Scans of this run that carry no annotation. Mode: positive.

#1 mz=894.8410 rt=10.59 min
(894.8350,100); (859.7172,45); (829.6616,45)
(807.5795,17); (577.3763,16); (881.7657,11)
(881.7323,9); (88.1138,8); (877.7287,7)
(847.6741,7)

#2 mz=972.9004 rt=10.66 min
(972.8908,100); (847.5539,8); (88.1135,8)
(184.0726,5); (865.5624,4); (871.7719,4)
(887.7280,3); (907.6205,3); (955.7198,3)
(937.6698,3)

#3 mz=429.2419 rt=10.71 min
(429.2411,100); (383.3315,19); (102.1279,10)
(88.1141,7); (317.2550,5); (163.1135,4)
(205.1342,3); (103.1268,3); (165.0885,3)
(89.1172,3)

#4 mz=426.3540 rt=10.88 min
(88.1136,100); (426.3594,74); (102.1274,45)
(325.1951,28); (409.3170,25); (100.1193,16)
(339.1755,16); (336.8590,13); (409.2888,11)
(324.1893,9)

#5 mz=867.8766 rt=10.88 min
(580.5365,100); (579.5328,76); (582.1176,5)
(253.2523,4); (865.0480,4); (578.6900,3)

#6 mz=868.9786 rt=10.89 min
(581.5399,100); (580.5375,96); (579.5347,46)
(866.0469,3)

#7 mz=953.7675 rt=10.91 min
(871.7715,100); (953.7695,61); (601.5156,2)

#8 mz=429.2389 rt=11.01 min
(429.2408,100); (383.3373,12); (102.1284,8)
(165.0917,8); (383.3198,7); (88.1139,7)
(412.2773,5); (103.1296,4); (149.0976,2)
(371.1519,2)

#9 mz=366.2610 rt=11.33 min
(279.0936,100); (88.1133,64); (366.2657,19)
(201.0456,10); (223.1075,3)

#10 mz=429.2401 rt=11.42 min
(429.2419,100); (383.3301,15); (102.1283,7)
(88.1145,7); (103.1321,5); (341.0252,3)
(371.1573,3); (368.9553,2); (272.1586,2)
(369.0704,2)

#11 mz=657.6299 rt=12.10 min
(657.6292,100); (592.3754,11); (440.3803,8)
(310.0475,5); (622.4236,4); (640.4342,4)
(309.0463,3); (439.3821,3); (621.0804,2)
(580.3386,2)

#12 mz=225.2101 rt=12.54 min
(102.1281,100); (225.2093,25); (88.1133,20)
(165.0028,19); (183.1149,10); (60.0830,6)
(141.0668,5); (183.9755,4); (166.0899,3)
(183.0785,3)

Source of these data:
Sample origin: Mus musculus
Health: control
Genotype: db/m
Material: retina
Enos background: +/+
Dataset: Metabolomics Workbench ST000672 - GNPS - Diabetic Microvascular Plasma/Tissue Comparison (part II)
